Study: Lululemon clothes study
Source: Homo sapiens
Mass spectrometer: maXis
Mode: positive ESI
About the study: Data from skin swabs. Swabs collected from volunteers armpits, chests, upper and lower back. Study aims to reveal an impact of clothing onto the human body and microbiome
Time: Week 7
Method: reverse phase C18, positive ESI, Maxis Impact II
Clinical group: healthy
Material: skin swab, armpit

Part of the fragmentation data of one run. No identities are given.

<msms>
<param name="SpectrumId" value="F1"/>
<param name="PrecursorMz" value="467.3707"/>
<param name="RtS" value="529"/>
<mass>107.0752 240.2633 297.1410 340.2548 349.0166 421.3075 424.7604 425.3394 447.3773 465.3701 467.3689</mass>
<relInt>23.7 20.3 16.1 13.6 16.1 18.6 17.8 11.9 19.5 17.8 100.0</relInt>
</msms>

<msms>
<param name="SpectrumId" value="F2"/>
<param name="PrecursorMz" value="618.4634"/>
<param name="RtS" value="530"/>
<mass>99.0796 108.0831 115.0742 115.1122 116.8481 117.0920 118.0719 118.0938 135.1045 173.1527 175.1346 176.1358 177.1115 191.0400 231.1405 233.1752 271.1909 287.1981 291.2211 309.2246 350.2638 407.3149</mass>
<relInt>9.1 10.2 18.6 52.9 9.9 43.1 9.1 9.9 10.2 100.0 24.5 9.1 12.4 9.1 12.4 42.7 9.5 10.9 9.5 9.1 9.5 9.1</relInt>
</msms>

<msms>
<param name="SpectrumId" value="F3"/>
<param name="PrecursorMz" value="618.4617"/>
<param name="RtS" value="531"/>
<mass>101.0898 109.1165 115.0743 115.1107 116.1130 117.0916 135.0982 173.1528 174.1577 175.1325 175.1687 231.1582 231.1966 233.1750 234.1815 291.2102 309.2489 333.1760 367.2743 367.3010 483.3666 600.4605</mass>
<relInt>16.9 15.4 28.7 100.0 27.2 79.0 27.7 79.0 21.5 56.4 19.5 16.9 27.7 42.6 27.2 25.1 15.9 17.9 25.1 17.9 32.3 15.9</relInt>
</msms>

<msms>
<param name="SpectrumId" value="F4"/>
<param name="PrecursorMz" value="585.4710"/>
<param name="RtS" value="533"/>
<mass>164.1129 190.9012 247.0489 257.0519 296.2900 300.2729 302.8181 308.3183 314.2738 343.2587 360.2215 398.1034 415.3320 450.3049 474.7324 569.3788 582.4033 582.8920 583.4108 583.4568 583.5171 585.4692</mass>
<relInt>6.2 8.1 5.2 5.5 4.7 6.5 6.5 5.5 7.3 6.2 9.1 9.1 6.2 5.2 8.6 5.5 10.7 6.5 17.7 10.2 5.7 100.0</relInt>
</msms>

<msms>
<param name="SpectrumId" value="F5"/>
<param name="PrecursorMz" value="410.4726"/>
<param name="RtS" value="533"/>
<mass>136.8461 162.9440 210.1868 232.8510 233.2827 242.2366 263.1542 270.3159 319.1469 362.8190 365.1671 408.0467 410.4734</mass>
<relInt>2.2 7.9 3.4 2.2 2.2 8.6 11.2 7.1 16.1 10.9 9.0 8.6 100.0</relInt>
</msms>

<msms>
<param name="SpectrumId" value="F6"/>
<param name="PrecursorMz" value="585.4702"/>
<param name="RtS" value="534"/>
<mass>81.0301 128.1479 173.0770 219.1026 233.1823 252.2690 261.2290 298.7322 319.1681 370.8208 422.3827 446.3495 537.5515 547.4638 566.5452 582.6368 583.3580 583.4326 583.4619 583.5745 583.7189 585.4719</mass>
<relInt>3.6 2.8 3.8 3.5 3.2 2.6 2.9 3.2 3.0 3.4 3.2 2.6 2.6 2.9 2.9 2.6 3.5 2.9 2.9 2.8 4.5 100.0</relInt>
</msms>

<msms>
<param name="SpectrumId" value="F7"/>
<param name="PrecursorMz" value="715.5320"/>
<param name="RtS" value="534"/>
<mass>88.0396 117.0915 171.1437 173.1463 175.1345 215.1810 273.2147 295.1803 344.1926 410.2661 536.4961 545.3718 576.5001 637.9648 640.4398 640.4747 640.9259 707.4016 711.5751 713.0326 713.6655 715.5316</mass>
<relInt>7.7 7.4 9.5 8.3 7.0 6.8 9.0 6.8 7.0 10.2 7.7 7.4 6.3 7.2 7.4 7.9 6.5 7.0 6.3 7.7 7.0 100.0</relInt>
</msms>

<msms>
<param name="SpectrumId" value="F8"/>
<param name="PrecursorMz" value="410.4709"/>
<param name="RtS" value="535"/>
<mass>107.9692 123.9446 128.0780 158.9697 161.0960 173.1582 174.1581 198.2187 214.2512 273.9492 323.2906 342.2336 366.4124 394.3492 408.2557 410.4724</mass>
<relInt>5.4 11.5 6.3 3.4 2.9 4.7 5.9 5.0 8.8 1.4 6.1 1.4 5.0 5.9 5.6 100.0</relInt>
</msms>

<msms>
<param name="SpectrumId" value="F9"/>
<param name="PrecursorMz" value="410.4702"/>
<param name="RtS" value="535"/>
<mass>139.8820 149.1384 198.2272 220.0559 242.2676 281.0285 330.9409 393.2863 410.4708</mass>
<relInt>1.5 8.7 2.5 5.4 7.4 3.5 4.7 6.9 100.0</relInt>
</msms>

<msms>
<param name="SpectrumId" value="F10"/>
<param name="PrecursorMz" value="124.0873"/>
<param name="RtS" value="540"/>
<mass>123.0910 123.9603 124.0379 124.0863 124.1466</mass>
<relInt>10.9 4.3 6.6 100.0 3.0</relInt>
</msms>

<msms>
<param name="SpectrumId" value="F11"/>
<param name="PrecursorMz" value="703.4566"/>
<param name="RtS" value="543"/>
<mass>114.0683 115.1107 184.8939 223.0939 233.1764 265.2739 289.0905 311.2268 371.2345 482.3639 582.4869 643.4078 665.6874 669.4689 669.4785 669.9658 670.4640 670.9726 671.4752 683.5528 700.4806 701.4847</mass>
<relInt>11.6 12.6 12.1 14.2 15.8 13.2 12.1 12.6 17.4 16.3 12.6 14.2 21.1 40.0 35.3 100.0 30.5 32.1 11.6 12.1 12.6 21.6</relInt>
</msms>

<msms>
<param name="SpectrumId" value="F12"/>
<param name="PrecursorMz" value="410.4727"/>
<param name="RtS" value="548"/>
<mass>107.0667 109.1040 123.1181 135.1228 138.1349 145.0971 147.1191 150.1271 159.1203 161.1312 166.0470 173.1345 185.0105 187.1484 240.8836 255.2126 285.2626 286.2703 311.1322 326.2835 353.3189 410.4720</mass>
<relInt>9.1 7.2 9.4 8.8 8.6 6.9 7.7 7.2 6.6 7.5 10.8 7.7 6.9 8.6 8.6 6.6 8.0 10.2 7.2 6.9 6.9 100.0</relInt>
</msms>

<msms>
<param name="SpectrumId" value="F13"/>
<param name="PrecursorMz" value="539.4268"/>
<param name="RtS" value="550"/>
<mass>231.2222 245.0811 248.2337 255.9454 264.2703 281.2992 282.2788 299.3103 325.1592 372.1416 389.2293 430.4557 469.3244 475.3925 494.7560 536.4354 536.5046 536.6092 537.3536 537.4175 537.4533 539.4271</mass>
<relInt>7.8 9.4 9.4 9.0 7.3 11.8 13.9 13.5 10.6 6.5 10.6 9.0 9.8 11.4 6.5 6.9 9.4 15.5 9.8 12.2 9.8 100.0</relInt>
</msms>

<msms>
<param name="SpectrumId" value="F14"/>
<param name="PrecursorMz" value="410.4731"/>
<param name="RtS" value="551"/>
<mass>83.0832 95.0834 102.0639 135.1140 159.1107 189.1622 215.1767 220.2188 242.2680 242.2897 242.8449 365.1563 391.3293 394.4213 405.2043 406.6848 410.4729</mass>
<relInt>15.9 12.0 17.8 12.5 11.5 10.1 9.6 13.0 9.6 21.6 12.5 7.7 12.0 8.7 5.8 7.2 100.0</relInt>
</msms>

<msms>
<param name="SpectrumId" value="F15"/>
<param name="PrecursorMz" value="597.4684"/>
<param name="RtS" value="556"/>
<mass>90.9747 95.0850 97.0702 109.0997 173.1264 175.1341 176.1370 233.1696 233.2122 252.2463 261.1158 265.1797 267.2462 283.2924 311.1997 317.7849 327.2371 429.3312 436.5161 563.5211 580.5234 597.4711</mass>
<relInt>8.6 9.2 9.5 10.9 8.4 8.6 10.4 6.9 7.5 6.9 7.2 6.6 7.2 7.2 10.7 6.6 7.5 7.5 6.9 7.8 6.6 100.0</relInt>
</msms>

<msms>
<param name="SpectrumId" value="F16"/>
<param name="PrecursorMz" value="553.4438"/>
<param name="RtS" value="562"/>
<mass>87.0426 115.1107 123.1167 138.1255 158.9595 173.1318 175.0315 194.1210 198.2212 217.2021 267.2302 271.0953 326.8519 371.2346 402.7572 420.8528 425.3629 427.3120 515.3453 549.6226 551.6246 553.4418</mass>
<relInt>8.5 7.6 7.3 13.2 5.1 7.6 6.2 7.3 5.9 5.9 5.4 7.3 7.0 6.5 7.6 7.6 5.4 7.6 6.5 7.0 7.3 100.0</relInt>
</msms>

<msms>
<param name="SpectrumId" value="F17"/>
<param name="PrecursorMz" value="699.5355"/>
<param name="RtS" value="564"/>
<mass>173.1419 175.1184 222.8767 233.2092 284.1916 295.2343 502.2957 527.3904 545.3680 560.3234 589.3318 624.4451 627.4794 680.4478 680.9674 696.3684 696.4933 696.5258 696.9781 697.5728 698.0248 699.5361</mass>
<relInt>9.7 12.2 11.0 12.7 11.8 9.7 10.5 10.1 10.5 12.2 10.1 10.5 11.0 15.2 10.1 10.1 14.8 16.5 11.0 10.1 10.5 100.0</relInt>
</msms>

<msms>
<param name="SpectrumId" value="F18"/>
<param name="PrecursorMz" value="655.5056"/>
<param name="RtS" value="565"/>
<mass>83.0791 115.0742 115.1234 116.1127 171.1405 173.1577 175.1313 199.1725 200.1771 228.1999 233.1780 262.1979 318.8932 395.8285 466.3116 496.3314 554.3613 652.9793 653.4796 653.5615 653.9262 655.5070</mass>
<relInt>7.6 8.1 7.4 6.6 7.0 6.6 7.8 6.6 6.2 6.4 8.3 6.4 6.0 6.2 7.6 7.6 7.2 9.1 7.4 6.6 10.9 100.0</relInt>
</msms>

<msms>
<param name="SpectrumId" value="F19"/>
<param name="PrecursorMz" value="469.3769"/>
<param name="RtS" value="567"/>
<mass>243.9470 283.1721 286.7793 286.8198 287.1740 288.2076 298.9935 301.1116 342.7713 400.0681 400.7256 423.0497 449.4299 451.3148 467.3729 467.5562 469.3814</mass>
<relInt>23.5 30.9 11.1 18.5 30.9 17.3 38.3 25.9 22.2 32.1 22.2 23.5 23.5 27.1 38.3 29.6 100.0</relInt>
</msms>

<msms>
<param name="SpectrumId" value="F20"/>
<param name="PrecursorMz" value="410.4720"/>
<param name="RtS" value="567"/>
<mass>101.0661 163.1522 189.0164 200.1183 221.1380 243.1824 245.1116 307.0636 321.3523 342.9224 353.1762 366.2441 396.4157 408.8791 410.4726</mass>
<relInt>14.1 17.2 10.1 16.7 10.1 8.6 7.1 7.1 7.1 9.1 8.1 10.1 16.7 8.1 100.0</relInt>
</msms>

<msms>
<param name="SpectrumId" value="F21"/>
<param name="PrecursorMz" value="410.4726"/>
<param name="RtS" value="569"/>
<mass>140.9270 218.9254 219.0403 256.2633 352.8020 365.2880 395.3616 410.4702</mass>
<relInt>2.4 8.8 9.6 8.8 9.6 9.6 8.8 100.0</relInt>
</msms>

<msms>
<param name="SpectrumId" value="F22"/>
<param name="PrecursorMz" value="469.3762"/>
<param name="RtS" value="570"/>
<mass>133.0771 145.1258 235.0406 261.1352 287.1734 288.1702 292.0370 305.1924 466.4867 467.3428 467.5200 469.3766</mass>
<relInt>16.7 28.7 19.4 17.6 39.8 17.6 16.7 24.1 24.1 27.8 20.4 100.0</relInt>
</msms>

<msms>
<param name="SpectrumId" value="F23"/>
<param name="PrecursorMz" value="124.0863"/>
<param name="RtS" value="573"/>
<mass>124.0858</mass>
<relInt>100.0</relInt>
</msms>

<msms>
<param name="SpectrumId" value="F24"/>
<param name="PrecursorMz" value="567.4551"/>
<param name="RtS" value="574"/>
<mass>164.9250 186.1284 200.9393 225.1873 380.3925 405.3118 410.9159 480.5470 511.2539 513.5665 531.2448 564.3577 564.4760 564.9019 565.3989 565.4415 565.5410 567.4586</mass>
<relInt>19.6 9.4 8.7 16.7 17.4 11.6 4.3 12.3 14.5 16.7 12.3 14.5 17.4 5.8 17.4 12.3 12.3 100.0</relInt>
</msms>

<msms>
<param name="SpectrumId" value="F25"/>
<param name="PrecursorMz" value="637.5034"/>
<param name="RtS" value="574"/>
<mass>105.0672 117.0937 133.0820 153.1313 193.1681 279.2386 285.2070 324.2618 339.2818 385.3452 397.3408 468.2116 541.5021 561.0697 617.5285 618.4890 633.0803 634.4589 635.4170 635.4845 635.5250 637.5023</mass>
<relInt>15.6 15.6 11.6 13.9 12.7 13.3 12.1 16.8 9.2 9.2 9.2 9.8 17.3 14.5 12.7 14.5 15.0 17.9 15.6 11.6 32.4 100.0</relInt>
</msms>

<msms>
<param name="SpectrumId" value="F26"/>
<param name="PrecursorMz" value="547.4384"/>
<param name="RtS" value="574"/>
<mass>93.0667 142.9422 155.1365 162.9033 162.9211 165.0889 200.1665 255.2416 279.1620 281.2455 282.2784 293.1277 356.2938 377.2684 383.3162 404.4022 481.4511 510.4707 544.4999 545.4250 545.4611 545.4995</mass>
<relInt>46.8 68.1 78.8 57.5 51.1 48.9 53.2 61.7 46.8 74.5 46.8 57.5 51.1 57.5 100.0 53.2 36.2 36.2 36.2 42.5 48.9 55.3</relInt>
</msms>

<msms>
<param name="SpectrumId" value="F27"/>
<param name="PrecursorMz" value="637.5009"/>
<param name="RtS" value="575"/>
<mass>135.1205 142.9415 160.1040 164.9224 254.1861 319.3102 325.2555 328.2831 340.2982 385.3525 399.2321 497.3542 502.4346 591.5002 597.0053 633.0395 635.4515 635.4586 635.5174 635.5673 637.4988</mass>
<relInt>18.5 15.1 19.9 13.7 18.5 15.1 10.3 24.0 21.2 10.3 19.9 19.9 12.3 15.8 13.7 14.4 8.9 13.7 13.0 7.5 100.0</relInt>
</msms>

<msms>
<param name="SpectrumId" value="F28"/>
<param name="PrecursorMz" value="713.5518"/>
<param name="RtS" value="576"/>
<mass>117.0961 151.1518 175.1323 269.2469 281.2895 314.2745 351.6897 460.9541 481.3298 484.2615 499.3653 543.4142 558.4418 564.3825 692.4984 709.6160 710.5879 711.0469 711.4771 711.5745 711.9022 713.5536</mass>
<relInt>7.9 9.4 14.7 10.2 9.1 8.7 14.0 14.7 9.1 9.1 10.2 9.4 9.8 10.2 9.8 12.5 7.6 7.9 10.2 13.2 9.1 100.0</relInt>
</msms>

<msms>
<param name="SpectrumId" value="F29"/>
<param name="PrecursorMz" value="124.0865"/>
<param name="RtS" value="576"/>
<mass>123.0922 124.0871</mass>
<relInt>57.1 100.0</relInt>
</msms>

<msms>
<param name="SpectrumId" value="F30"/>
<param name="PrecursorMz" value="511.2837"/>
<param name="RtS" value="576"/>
<mass>125.1050 142.9388 144.9321 160.9511 227.2065 244.2279 250.1927 261.1363 268.2675 302.2887 331.2206 438.3591 447.2852 470.3783 473.2852 491.4974 492.2968 508.3952 508.4536 509.4375 509.5858 511.2892</mass>
<relInt>13.2 100.0 19.4 22.2 16.0 13.2 11.1 17.4 33.3 17.4 11.1 20.8 18.1 19.4 11.1 13.9 15.3 19.4 9.0 9.0 9.7 21.5</relInt>
</msms>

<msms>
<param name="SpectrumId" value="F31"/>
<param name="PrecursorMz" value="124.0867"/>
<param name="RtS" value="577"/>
<mass>123.0937 123.5839 124.0885</mass>
<relInt>16.9 2.6 100.0</relInt>
</msms>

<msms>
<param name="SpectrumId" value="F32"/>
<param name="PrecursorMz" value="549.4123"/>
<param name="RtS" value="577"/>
<mass>124.1269 142.9375 178.9107 238.2523 264.1671 264.2739 267.2314 282.2491 282.2792 288.1953 292.3040 298.3546 355.2857 377.2745 498.4849 511.1112 511.2719 528.1021 531.6824 547.4366 547.6146 549.4163</mass>
<relInt>8.3 11.6 11.6 7.9 9.4 9.7 11.6 8.7 12.3 9.4 10.8 9.0 19.9 11.6 11.9 8.7 17.7 8.7 8.7 23.1 10.8 100.0</relInt>
</msms>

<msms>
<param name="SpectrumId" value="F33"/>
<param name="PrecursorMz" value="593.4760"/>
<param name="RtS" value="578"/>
<mass>173.1561 193.0302 207.0206 231.2045 255.1278 310.3120 363.1311 517.2164 576.4685 578.5264 588.4068 589.7408 590.3649 590.5052 591.3427 591.5093 591.7641 593.4781</mass>
<relInt>11.7 6.5 7.3 6.9 14.6 9.7 12.1 8.5 11.3 8.9 10.9 15.4 4.9 12.1 6.9 13.8 8.5 100.0</relInt>
</msms>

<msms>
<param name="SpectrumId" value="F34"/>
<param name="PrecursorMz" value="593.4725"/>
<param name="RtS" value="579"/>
<mass>123.1166 243.0705 247.0484 273.2241 327.2408 329.8867 410.4630 415.3879 461.3028 531.4318 564.3422 574.4305 576.6138 590.3716 590.5313 591.3978 591.4731 591.4916 591.5560 593.4750</mass>
<relInt>17.6 12.8 9.6 12.8 9.6 10.1 6.9 6.9 9.6 8.0 5.9 7.4 10.1 5.3 19.7 8.0 18.6 10.1 12.2 100.0</relInt>
</msms>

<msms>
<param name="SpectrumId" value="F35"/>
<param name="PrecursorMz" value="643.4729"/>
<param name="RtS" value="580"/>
<mass>101.0900 115.0786 117.0912 164.9221 167.1469 178.1088 232.9050 233.1695 235.1167 278.9151 283.2588 291.2172 349.2646 363.9037 447.2998 467.3144 467.8182 511.4416 535.3547 569.9333 641.4337 643.4709</mass>
<relInt>18.1 18.1 28.2 22.6 24.3 15.3 15.3 18.1 14.7 16.9 13.0 14.1 13.6 16.9 15.3 13.6 13.6 17.5 13.0 18.1 15.8 100.0</relInt>
</msms>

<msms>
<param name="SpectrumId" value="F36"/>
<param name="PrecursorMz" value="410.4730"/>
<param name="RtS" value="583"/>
<mass>158.1820 239.0694 254.2842 327.1722 345.2050 372.9976 410.4707</mass>
<relInt>13.3 7.7 14.9 3.3 12.2 16.6 100.0</relInt>
</msms>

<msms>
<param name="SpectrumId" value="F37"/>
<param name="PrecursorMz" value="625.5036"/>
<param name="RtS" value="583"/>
<mass>115.1192 161.1311 200.1773 222.8755 233.1744 243.9375 254.9547 254.9929 293.0213 312.2112 317.2101 369.2341 443.3035 456.3502 529.5281 574.4018 587.0471 602.9752 622.5208 622.6596 623.5295 625.4969</mass>
<relInt>11.0 10.5 9.6 15.3 8.1 12.9 16.7 19.1 13.9 10.5 11.0 12.4 8.1 9.6 9.6 16.3 10.5 9.1 10.0 14.4 12.4 100.0</relInt>
</msms>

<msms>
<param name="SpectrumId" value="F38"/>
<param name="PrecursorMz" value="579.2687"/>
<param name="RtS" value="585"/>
<mass>121.1009 142.9369 159.1176 164.8660 164.9201 166.9128 210.9251 231.1912 232.1855 241.1431 242.8936 273.2800 291.2140 300.1894 337.1056 505.3174 509.0038 515.3405 562.3475 576.4609 576.5613 577.4606</mass>
<relInt>11.8 25.3 16.7 11.3 100.0 19.4 14.5 17.2 13.4 11.8 14.0 16.7 12.4 14.5 18.8 14.0 17.2 10.8 9.7 18.3 10.8 16.7</relInt>
</msms>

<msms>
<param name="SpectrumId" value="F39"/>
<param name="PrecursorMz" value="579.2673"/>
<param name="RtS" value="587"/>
<mass>97.1036 99.0779 101.0781 142.9390 156.1449 164.8948 164.9201 166.9137 182.9359 199.1616 201.1648 210.9262 241.2113 297.2741 324.8999 401.9503 429.2902 537.5231 565.3932 568.9692 576.5132 579.2719</mass>
<relInt>11.7 12.5 11.7 10.9 13.7 23.8 100.0 17.7 14.5 10.1 9.7 14.5 9.7 12.5 17.3 10.9 12.9 10.9 10.1 19.4 14.9 10.5</relInt>
</msms>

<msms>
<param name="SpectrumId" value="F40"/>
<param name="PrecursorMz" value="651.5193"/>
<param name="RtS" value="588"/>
<mass>81.0318 118.0912 157.1244 164.9223 175.1369 195.1268 213.1155 216.1820 231.1701 233.1759 255.2173 273.1748 282.8671 373.2364 487.3410 570.8900 585.0131 638.4369 648.4592 648.7736 649.5475 651.5204</mass>
<relInt>19.0 16.3 17.0 16.3 24.8 20.3 17.0 21.6 20.9 17.0 16.3 17.7 22.2 18.3 17.0 26.1 18.3 21.6 19.6 24.8 34.0 100.0</relInt>
</msms>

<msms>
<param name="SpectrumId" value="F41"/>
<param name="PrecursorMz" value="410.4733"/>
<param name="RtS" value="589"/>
<mass>107.9629 191.1801 221.0640 231.2095 247.1237 258.8234 350.1700 373.2711 410.4717</mass>
<relInt>12.4 13.5 6.2 18.5 16.9 7.3 14.6 14.1 100.0</relInt>
</msms>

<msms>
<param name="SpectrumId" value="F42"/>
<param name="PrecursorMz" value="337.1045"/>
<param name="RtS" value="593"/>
<mass>85.9942 219.1408 240.9950 242.8566 293.1615 317.1361 337.1011</mass>
<relInt>4.1 15.1 13.0 20.5 6.2 15.1 100.0</relInt>
</msms>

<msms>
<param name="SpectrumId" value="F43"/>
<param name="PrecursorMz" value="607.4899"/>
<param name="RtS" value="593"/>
<mass>89.0590 97.1056 164.9199 174.1528 203.1300 238.1162 240.8992 255.2286 257.2401 283.2628 317.3241 334.1873 366.3169 375.2477 377.2216 395.2750 445.2771 471.2886 604.4512 604.5421 605.3943 607.4868</mass>
<relInt>12.9 11.1 16.0 9.3 12.0 11.1 8.9 8.0 10.2 15.1 10.7 8.4 12.0 11.1 9.8 10.7 10.2 9.3 8.4 8.4 8.4 100.0</relInt>
</msms>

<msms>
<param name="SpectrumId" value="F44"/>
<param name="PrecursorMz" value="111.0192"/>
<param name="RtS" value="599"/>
<mass>74.9754 79.0196 87.0017 88.0038 88.0224 89.0213 91.0272 92.0091 93.9582 96.0117 97.0069 97.0278 97.9473 98.0076 98.9603 99.0134 100.0125 101.0079 107.0111 109.0192 111.0219</mass>
<relInt>22.2 24.7 25.3 45.6 100.0 21.5 44.3 22.8 22.2 24.7 98.7 40.5 19.0 37.4 23.4 20.3 94.9 27.2 20.9 81.0 27.9</relInt>
</msms>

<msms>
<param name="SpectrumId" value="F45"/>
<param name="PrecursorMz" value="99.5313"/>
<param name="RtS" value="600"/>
<mass>79.0198 80.9924 82.0154 88.0032 88.0239 89.0064 91.0261 92.9476 96.0039 97.0084 97.0282 98.0105</mass>
<relInt>66.7 26.3 21.9 38.6 29.0 24.6 25.4 24.6 36.8 49.1 100.0 25.4</relInt>
</msms>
